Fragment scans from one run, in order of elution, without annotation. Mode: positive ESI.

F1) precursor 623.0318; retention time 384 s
125.9606, 6
269.9197, 5
287.9323, 5
289.9279, 9
290.9128, 6
291.9233, 5
309.9374, 4
311.9354, 4
331.9413, 15
333.9359, 5
351.9494, 7
353.9443, 6
373.9539, 4
393.9612, 23
395.9637, 4
411.9732, 4
413.9698, 18
415.9634, 12
455.9806, 26
457.9800, 7
475.9888, 23
477.9834, 35
478.9865, 3
540.0026, 100
541.0035, 13
558.0147, 29
559.0184, 3
623.0314, 79

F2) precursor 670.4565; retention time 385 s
104.9597, 2
195.0649, 1
200.9280, 1
212.0822, 1
214.9460, 2
228.9626, 2
229.1353, 2
230.9206, 1
440.2438, 1
519.2625, 5
534.4960, 1
670.4566, 100

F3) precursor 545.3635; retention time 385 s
123.0850, 2
172.9533, 1
176.0398, 1
184.8672, 1
228.9648, 2
472.3958, 1
524.3391, 2
524.8434, 1
525.3452, 1
545.3627, 100

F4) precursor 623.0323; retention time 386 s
269.9250, 4
274.9167, 4
287.9317, 7
289.9296, 6
290.9111, 5
291.9265, 6
309.9400, 4
311.9344, 5
329.9481, 5
331.9423, 16
333.9381, 4
351.9497, 12
353.9485, 5
373.9573, 4
393.9627, 26
395.9598, 6
411.9723, 4
413.9685, 18
415.9672, 17
455.9816, 25
457.9792, 6
475.9876, 28
477.9830, 41
540.0031, 100
541.0049, 12
558.0144, 36
623.0319, 82

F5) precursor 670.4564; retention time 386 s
172.9554, 1
195.0618, 2
214.9456, 2
228.9640, 2
229.1361, 2
244.1080, 3
254.9639, 3
353.2537, 1
390.2444, 1
440.2408, 1
519.2575, 8
520.2643, 1
670.4548, 100

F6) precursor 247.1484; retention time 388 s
107.0272, 20
120.0481, 5
124.0550, 100
148.0588, 39
154.0459, 9
165.0870, 10

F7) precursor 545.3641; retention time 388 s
98.9235, 5
104.9577, 8
123.0849, 4
128.9218, 8
176.0416, 5
184.8668, 4
186.9734, 5
188.9459, 5
214.9432, 4
228.9632, 12
251.1346, 4
470.3907, 4
472.4125, 4
474.4257, 4
543.3593, 3
543.3862, 3
545.3623, 100

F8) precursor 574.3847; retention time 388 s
110.0386, 2
123.0879, 1
172.9537, 1
183.1250, 5
186.9705, 1
211.1223, 6
212.1266, 1
214.9460, 2
223.1352, 4
228.9627, 2
229.1335, 1
251.1325, 5
252.1388, 1
326.1952, 4
461.2832, 1
519.2576, 1
545.3570, 1
553.3568, 1
553.8599, 1
571.4353, 1
574.3840, 100

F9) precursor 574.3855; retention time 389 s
86.0593, 1
90.9398, 1
110.0368, 1
115.0428, 1
157.0952, 1
172.9550, 1
176.0405, 1
183.1255, 4
211.1221, 5
212.1276, 1
214.9480, 2
223.1358, 5
224.1353, 1
228.9652, 2
229.1346, 1
251.1323, 5
326.1956, 3
553.3705, 2
553.8668, 1
574.3849, 100

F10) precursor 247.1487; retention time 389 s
98.0250, 5
107.0276, 10
120.0484, 5
124.0558, 100
125.0573, 6
148.0593, 26
149.0608, 5
165.0861, 8

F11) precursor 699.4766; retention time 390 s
104.9589, 1
117.0581, 1
162.0526, 3
163.9830, 1
172.9555, 1
175.1086, 2
176.0419, 1
186.9688, 1
214.9468, 2
228.9653, 2
524.4780, 3
633.1533, 1
669.4477, 2
670.9553, 2
680.4154, 1
696.3362, 1
696.7727, 1
697.3814, 1
699.4778, 100

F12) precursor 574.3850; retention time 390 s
104.9602, 1
110.0385, 1
116.0379, 1
157.0945, 1
183.1232, 2
186.9738, 1
211.1230, 2
214.9485, 1
223.1363, 3
229.1348, 1
251.1328, 3
326.1953, 1
519.2564, 1
553.3578, 1
553.8680, 1
574.3850, 100

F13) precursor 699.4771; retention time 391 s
120.9342, 1
162.0503, 3
163.9855, 2
200.9312, 1
214.9459, 1
228.9630, 2
524.4723, 1
559.4636, 1
633.1479, 1
635.1537, 1
657.4437, 1
669.4551, 1
670.9602, 1
696.3595, 1
697.3656, 1
699.4772, 100

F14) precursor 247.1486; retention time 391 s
107.0272, 11
120.0507, 4
124.0558, 100
125.0615, 10
148.0589, 23
165.0863, 10

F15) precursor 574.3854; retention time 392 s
104.9586, 1
110.0385, 1
123.0855, 1
183.1234, 2
186.9713, 1
211.1232, 2
214.9471, 1
223.1330, 2
228.9647, 1
251.1316, 2
326.1950, 1
553.3626, 2
553.8640, 1
571.4147, 1
572.4181, 1
574.3847, 100

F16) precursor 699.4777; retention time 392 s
111.0837, 1
157.0767, 1
162.0491, 1
163.9815, 1
175.1057, 1
186.9709, 1
228.9601, 1
233.1553, 1
240.9441, 1
329.2282, 1
397.2225, 1
524.4717, 2
633.1458, 1
657.4525, 1
669.4455, 1
696.3508, 2
697.3466, 1
699.4767, 100

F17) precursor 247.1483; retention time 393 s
107.0272, 18
120.0495, 7
124.0554, 100
148.0582, 23
149.0571, 5
165.0885, 5

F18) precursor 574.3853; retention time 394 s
110.0365, 1
116.0386, 1
128.9215, 1
178.1087, 1
183.1262, 3
186.9706, 1
211.1229, 3
214.9466, 1
223.1347, 5
224.1375, 1
228.9636, 1
251.1327, 3
326.1924, 2
327.1960, 1
329.2328, 1
437.1845, 1
462.2735, 1
519.2552, 2
553.3657, 1
553.8583, 1
571.2933, 1
571.3632, 2
571.4211, 4
572.4156, 2
574.3854, 100

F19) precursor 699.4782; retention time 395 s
120.9354, 1
162.0490, 3
163.9840, 1
214.9528, 1
254.9658, 2
329.2271, 6
603.4088, 2
633.1495, 3
634.1565, 2
635.1479, 2
696.3696, 2
697.3639, 4
697.4290, 2
699.4773, 100

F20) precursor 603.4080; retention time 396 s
116.0388, 1
157.0927, 1
519.2565, 6
520.2571, 2
574.3810, 1
574.8898, 1
582.3786, 1
600.7308, 1
601.0649, 1
601.3853, 1
601.4830, 1
603.4065, 100

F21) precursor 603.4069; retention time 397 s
261.1086, 1
329.2339, 1
519.2555, 4
520.2590, 1
582.3841, 1
582.8901, 1
601.4724, 1
603.4068, 100

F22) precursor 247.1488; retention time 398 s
71.9412, 5
83.0222, 5
107.0258, 11
120.0529, 9
124.0557, 100
125.0600, 13
148.0596, 23
149.0601, 8

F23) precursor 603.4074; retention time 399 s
123.0100, 1
157.0946, 1
519.2574, 5
520.2554, 1
582.3815, 1
582.8912, 1
601.3981, 1
601.4717, 1
601.5298, 1
603.4071, 100

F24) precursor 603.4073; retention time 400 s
214.9469, 1
228.9650, 1
329.2320, 1
519.2574, 5
520.2604, 2
582.3891, 1
582.8864, 1
583.3925, 1
601.4658, 1
603.4070, 100

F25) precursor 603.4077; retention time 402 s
64.9356, 1
184.8643, 2
214.9459, 2
228.9635, 1
519.2572, 11
520.2623, 4
582.3757, 1
600.3262, 1
600.3929, 1
600.7208, 1
601.3398, 1
601.4682, 1
603.4062, 100

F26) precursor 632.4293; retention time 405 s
104.9578, 1
214.9471, 1
415.2723, 1
495.2975, 1
611.4017, 1
630.0743, 1
632.4293, 100

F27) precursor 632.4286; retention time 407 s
157.0951, 1
214.9468, 1
415.2705, 1
611.4013, 1
611.9037, 1
632.4286, 100

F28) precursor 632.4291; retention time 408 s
157.0964, 1
214.9485, 1
415.2733, 1
611.4081, 1
611.9042, 1
630.0749, 1
632.4276, 100

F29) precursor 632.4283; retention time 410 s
157.0923, 1
172.9536, 2
210.0312, 1
214.9443, 2
228.9607, 1
268.9835, 1
612.4180, 1
629.3112, 1
629.3522, 1
629.4026, 1
632.4285, 100

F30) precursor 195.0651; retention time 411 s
83.0239, 8
109.0081, 3
110.0384, 32
111.0217, 3
123.0119, 19
138.0365, 100
139.0393, 4
195.0639, 27

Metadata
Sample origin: Paenibacillus
Instrument: impact HD
Preparation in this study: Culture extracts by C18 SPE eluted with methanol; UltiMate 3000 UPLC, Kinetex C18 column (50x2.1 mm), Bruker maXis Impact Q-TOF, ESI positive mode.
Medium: BHI
Material: bacterial culture extract
Time: 48 h
Study: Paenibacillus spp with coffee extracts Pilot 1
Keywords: Paenibacillus, Coffee
Accession: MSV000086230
